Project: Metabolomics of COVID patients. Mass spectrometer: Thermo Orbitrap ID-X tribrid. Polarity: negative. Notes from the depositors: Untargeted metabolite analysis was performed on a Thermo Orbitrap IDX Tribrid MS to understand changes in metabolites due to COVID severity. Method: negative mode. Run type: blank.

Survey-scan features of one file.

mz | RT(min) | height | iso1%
446.9976 | 12.19 | 1.9e4 | -
452.9878 | 12.19 | 1.8e4 | -
498.9048 | 12.19 | 1.7e4 | -
295.9474 | 12.19 | 1.5e4 | -
366.9919 | 12.19 | 1.5e4 | -
286.9895 | 12.19 | 1.4e4 | -
130.9439 | 12.20 | 5.4e4 | -
112.9852 | 12.20 | 5.4e4 | -
116.9278 | 12.20 | 3.1e4 | -
174.9566 | 12.20 | 2.1e4 | -
114.9874 | 12.20 | 1.7e4 | -
99.9262 | 12.20 | 1.6e4 | -
205.0245 | 12.20 | 1.3e4 | -
99.9251 | 12.21 | 6.7e4 | -
130.9443 | 12.21 | 3.1e4 | -
260.9902 | 12.21 | 2.2e4 | -
298.1496 | 12.21 | 1.6e4 | -
142.9893 | 12.21 | 1.5e4 | -
481.0008 | 12.21 | 1.4e4 | -
339.0004 | 12.22 | 2.9e4 | -
243.0000 | 12.22 | 1.5e4 | -
268.9793 | 12.23 | 3.1e4 | -
273.9536 | 12.23 | 1.9e4 | -
453.0075 | 12.23 | 1.7e4 | -
465.0444 | 12.23 | 1.5e4 | -
118.9302 | 12.23 | 1.4e4 | -
419.0231 | 12.24 | 3.8e4 | -
306.9942 | 12.24 | 1.8e4 | -
289.0045 | 12.24 | 1.6e4 | -
132.9878 | 12.24 | 1.5e4 | -
444.8716 | 12.24 | 1.4e4 | -
312.9845 | 12.24 | 2.6e4 | -
244.9189 | 12.25 | 1.9e4 | -
330.9946 | 12.25 | 1.8e4 | -
220.9989 | 12.25 | 1.8e4 | -
534.8757 | 12.25 | 1.8e4 | -
329.0156 | 12.25 | 1.8e4 | -
349.0213 | 12.25 | 1.6e4 | -
317.1171 | 12.25 | 1.6e4 | -
409.0019 | 12.25 | 1.5e4 | -
392.8866 | 12.25 | 1.3e4 | -
201.1087 | 12.26 | 1.8e4 | -
403.1885 | 12.26 | 1.7e4 | -
307.0114 | 12.26 | 1.6e4 | -
341.1714 | 12.26 | 1.4e4 | -
385.0216 | 12.26 | 1.4e4 | -
362.9327 | 12.27 | 1.2e5 | -
394.9860 | 12.27 | 1.6e4 | -
315.1378 | 12.27 | 1.4e4 | -
406.9860 | 12.27 | 1.4e4 | -
609.5446 | 12.28 | 2.4e4 | -
289.0049 | 12.28 | 2.0e4 | -
526.8379 | 12.28 | 1.9e4 | -
612.8221 | 12.28 | 1.7e4 | -
363.0000 | 12.28 | 1.6e4 | -
459.0169 | 12.28 | 1.6e4 | -
477.0069 | 12.28 | 1.5e4 | -
407.0049 | 12.28 | 1.5e4 | -
305.0160 | 12.28 | 4.6e4 | -
117.0532 | 12.28 | 3.1e4 | -
287.0258 | 12.28 | 2.4e4 | -
256.9991 | 12.28 | 2.1e4 | -
274.9504 | 12.28 | 2.1e4 | -
263.0055 | 12.28 | 2.1e4 | -
427.0113 | 12.28 | 2.0e4 | -
97.0638 | 12.28 | 1.8e4 | -
485.0134 | 12.28 | 1.7e4 | -
185.0777 | 12.28 | 1.7e4 | -
229.1393 | 12.28 | 1.6e4 | -
215.0088 | 12.28 | 1.6e4 | -
393.0079 | 12.28 | 1.5e4 | -
307.1880 | 12.28 | 1.4e4 | -
347.0258 | 12.28 | 1.3e4 | -
443.0041 | 12.28 | 1.3e4 | -
241.1027 | 12.29 | 2.2e4 | -
260.9901 | 12.29 | 1.6e4 | -
287.1072 | 12.30 | 1.8e4 | -
313.0046 | 12.30 | 1.6e4 | -
146.9201 | 12.31 | 2.6e5 | -
301.0041 | 12.31 | 2.1e4 | -
381.0273 | 12.31 | 1.6e4 | -
201.0723 | 12.31 | 1.7e4 | -
392.8866 | 12.31 | 1.7e4 | -
268.9481 | 12.31 | 1.6e4 | -
205.0046 | 12.32 | 1.9e4 | -
94.9930 | 12.32 | 1.5e4 | -
130.9807 | 12.33 | 6.6e4 | -
301.1224 | 12.33 | 1.4e4 | -
243.1546 | 12.33 | 2.1e4 | -
174.9566 | 12.33 | 2.0e4 | -
395.0053 | 12.33 | 2.0e4 | -
116.9273 | 12.33 | 1.9e4 | -
150.9130 | 12.33 | 1.9e4 | -
224.9935 | 12.33 | 1.8e4 | -
293.0156 | 12.33 | 1.7e4 | -
425.9033 | 12.33 | 1.7e4 | -
644.8373 | 12.33 | 1.6e4 | -
457.0002 | 12.33 | 1.6e4 | -
226.9609 | 12.34 | 3.8e5 | -
148.9492 | 12.34 | 9.3e4 | -
